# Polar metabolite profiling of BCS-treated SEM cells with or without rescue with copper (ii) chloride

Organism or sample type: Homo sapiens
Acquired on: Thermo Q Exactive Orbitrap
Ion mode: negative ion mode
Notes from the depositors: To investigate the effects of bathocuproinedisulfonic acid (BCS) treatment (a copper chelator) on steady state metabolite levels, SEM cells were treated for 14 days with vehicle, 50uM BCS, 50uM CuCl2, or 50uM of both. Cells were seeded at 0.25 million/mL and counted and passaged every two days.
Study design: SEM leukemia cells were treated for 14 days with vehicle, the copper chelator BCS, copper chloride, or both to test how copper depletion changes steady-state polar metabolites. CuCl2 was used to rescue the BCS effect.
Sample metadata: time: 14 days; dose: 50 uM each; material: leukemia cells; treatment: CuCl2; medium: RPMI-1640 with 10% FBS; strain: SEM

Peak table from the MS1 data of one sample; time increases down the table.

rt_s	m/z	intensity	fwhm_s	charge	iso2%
430	377.054	1.4e5	7	-	-
430	327.073	1.3e5	6	-	-
430	328.015	1.3e5	6	-	-
430	379.051	1.2e5	4	-	-
432	241.021	1.7e6	8	1	10
432	329.052	1.7e6	10	-	-
432	433.062	3.2e5	10	-	-
432	501.089	1.8e5	9	-	-
432	413.053	1.5e5	4	-	-
432	411.037	1.4e5	4	-	-
432	357.047	1.2e5	16	-	-
432	151.040	2.1e6	10	1	-
432	229.035	2.0e6	10	1	-
432	169.051	1.7e6	10	-	-
432	415.052	1.6e6	8	1	-
432	116.072	1.4e6	12	-	-
432	150.002	1.2e6	10	-	-
432	317.033	9.1e5	6	-	-
432	291.036	8.4e5	8	-	-
432	199.025	8.2e5	13	-	-
432	403.052	7.8e5	7	1	-
432	389.073	7.7e5	10	1	-
432	377.073	6.9e5	9	1	-
432	71.014	6.6e5	10	-	-
432	257.030	5.9e5	15	-	-
432	213.041	5.8e5	21	-	-
432	137.024	5.8e5	9	-	-
432	171.030	5.4e5	13	-	-
432	175.025	5.0e5	13	-	-
432	123.045	4.8e5	10	-	-
432	177.041	4.7e5	12	-	-
432	315.072	4.5e5	10	-	-
432	347.043	4.2e5	7	-	-
432	285.025	4.0e5	9	-	-
432	207.051	3.9e5	9	-	-
432	111.045	3.9e5	13	-	-
432	331.012	3.8e5	6	-	-
432	139.040	3.5e5	12	-	-
432	401.073	3.2e5	6	-	-
432	211.025	3.2e5	10	-	-
432	349.078	3.0e5	11	-	-
432	239.020	2.9e5	6	-	-
432	109.029	2.9e5	7	-	-
432	151.026	2.8e5	6	-	-
432	333.083	2.8e5	8	-	-
432	373.078	2.7e5	11	-	-
432	343.012	2.7e5	6	-	-
432	353.052	2.5e5	6	-	-
432	309.083	2.3e5	9	-	-
432	433.079	2.3e5	6	-	-
432	361.023	2.2e5	7	-	-
432	361.078	2.2e5	18	-	-
432	318.738	2.2e5	6	-	-
432	240.013	2.1e5	4	-	-
432	306.027	2.1e5	9	-	-
432	389.819	2.0e5	13	-	-
432	637.009	2.0e5	9	1	-
432	419.064	1.9e5	6	-	-
432	385.078	1.9e5	4	-	-
432	534.993	1.8e5	6	-	-
432	369.047	1.8e5	12	-	-
432	373.021	1.8e5	7	-	-
432	325.056	1.8e5	9	-	-
432	341.975	1.7e5	6	-	-
432	502.022	1.7e5	9	-	-
432	389.053	1.7e5	6	-	-
432	303.975	1.6e5	10	-	-
432	471.078	1.6e5	9	-	-
432	461.074	1.4e5	3	-	-
432	431.064	1.4e5	5	-	-
432	548.967	1.3e5	9	-	-
432	650.997	1.3e5	4	-	-
432	256.046	1.2e5	3	-	-
433	323.062	1.4e6	9	-	-
433	245.030	6.6e5	13	-	-
433	316.740	3.6e5	6	-	-
433	472.019	1.8e5	7	-	-
433	557.986	1.6e5	7	-	-
433	126.905	2.1e6	9	-	-
433	259.046	1.9e6	17	-	-
433	152.996	1.3e6	7	-	-
433	359.062	1.2e6	14	1	-
433	187.025	6.6e5	15	-	-
433	263.997	4.9e5	6	-	-
433	271.046	4.8e5	12	-	-
433	167.035	4.7e5	10	-	-
433	129.056	4.4e5	89	-	-
433	135.045	3.9e5	9	-	-
433	577.060	3.8e5	8	-	-
433	319.067	3.6e5	14	-	-
433	437.034	2.6e5	9	-	-
433	201.113	2.5e5	18	-	-
433	109.066	2.4e5	7	-	-
433	345.046	2.2e5	10	-	-
433	155.046	2.2e5	9	-	-
433	321.018	2.1e5	7	-	-
433	157.051	2.1e5	53	-	-
433	375.057	1.8e5	10	-	-
433	185.046	1.5e5	7	-	-
433	281.030	1.3e5	6	-	-
433	421.062	1.1e5	3	-	-
434	327.960	7.6e5	7	-	-
434	391.089	4.0e5	15	-	-
434	556.983	2.3e5	9	-	-
434	586.993	2.1e5	11	-	-
435	120.070	1.5e6	6	-	-
435	505.060	4.3e5	6	1	-
435	263.018	2.7e5	5	-	-
435	252.486	2.6e5	6	-	-
435	269.030	2.3e5	11	-	-
435	243.023	2.2e5	8	-	-
435	475.054	1.6e5	6	-	-
435	458.979	1.5e5	7	-	-
435	658.991	1.5e5	7	-	-
436	296.476	8.9e5	10	2	-
436	283.046	2.6e5	9	-	-
436	578.065	1.3e5	6	-	-
436	351.980	1.2e5	12	-	-
436	219.051	7.9e5	15	-	-
436	274.481	7.2e5	8	2	-
436	187.098	6.8e5	22	-	-
436	215.020	6.1e5	10	-	-
436	387.822	4.4e5	10	-	-
436	113.024	2.9e5	13	-	-
436	143.035	2.8e5	10	-	-
436	260.049	2.3e5	13	-	-
436	237.487	2.3e5	9	-	-
436	141.019	2.2e5	12	-	-
436	303.045	1.7e5	41	-	-
436	98.743	1.4e5	49	-	-
436	297.474	1.4e5	4	-	-
436	408.981	1.3e5	13	-	-
436	429.069	1.3e5	7	-	-
437	371.064	3.0e5	46	-	-
437	395.181	1.1e5	9	-	-
438	298.003	1.0e6	11	1	-
438	791.946	5.8e5	21	-	-
438	338.016	5.1e5	44	-	-
438	139.999	4.5e5	7	-	-
438	372.972	2.1e5	7	-	-
438	253.035	2.1e5	16	-	-
438	701.027	2.0e5	9	-	-
438	169.087	2.0e5	49	-	-
438	125.097	1.4e5	6	-	-
439	303.036	1.2e6	28	1	-
439	295.046	2.8e5	8	-	-
439	487.003	1.2e5	6	-	-
439	120.070	1.9e6	6	-	-
439	275.980	2.1e5	10	-	-
439	159.030	2.0e5	12	-	-
439	418.067	1.5e5	7	-	-
439	201.004	1.5e5	7	-	-
439	250.145	1.4e5	9	-	-
439	372.066	1.2e5	18	-	-
439	221.155	1.1e5	19	-	-
439	240.051	1.1e5	6	-	-
440	458.903	4.6e5	30	-	-
440	419.064	4.5e5	7	1	-
441	151.061	6.6e5	15	-	-
441	394.938	4.3e5	6	-	-
441	183.000	4.2e5	30	-	-
441	195.030	4.0e5	13	-	-
441	164.989	3.7e5	10	-	-
441	163.062	2.2e5	49	-	-
441	159.066	1.7e5	12	-	-
441	273.976	1.7e5	15	-	-
441	355.001	1.6e5	10	-	-
441	221.030	1.5e5	21	-	-
441	321.064	1.4e5	12	-	-
441	185.118	1.3e5	46	-	-
442	305.033	3.0e5	16	-	-
442	245.039	1.2e6	13	1	-
442	277.037	5.9e5	13	1	-
442	265.074	5.5e5	10	-	-
442	221.036	5.3e5	9	-	-
442	243.032	4.6e5	9	-	-
442	169.016	3.0e5	61	-	-
442	261.042	2.9e5	6	-	-
442	189.021	2.7e5	13	-	-
442	334.996	2.5e5	6	-	-
442	136.040	2.2e5	21	-	-
442	286.920	2.1e5	12	-	-
442	219.021	2.1e5	9	-	-
442	375.075	2.0e5	12	-	-
442	394.755	1.9e5	13	-	-
442	449.030	1.6e5	15	-	-
442	72.993	1.3e5	12	-	-
442	146.976	1.3e5	9	-	-
444	170.008	2.2e5	43	-	-
444	626.955	1.9e5	37	-	-
444	161.046	1.5e5	37	-	-
444	199.098	1.5e5	12	-	-
444	264.078	1.4e5	10	-	-
445	304.982	4.0e5	16	-	-
445	239.060	3.3e5	53	-	-
445	185.112	2.8e5	55	-	-
445	149.010	2.2e5	45	-	-
445	155.071	1.6e5	12	-	-
445	395.169	1.5e5	13	-	-
445	96.009	1.4e5	24	-	-
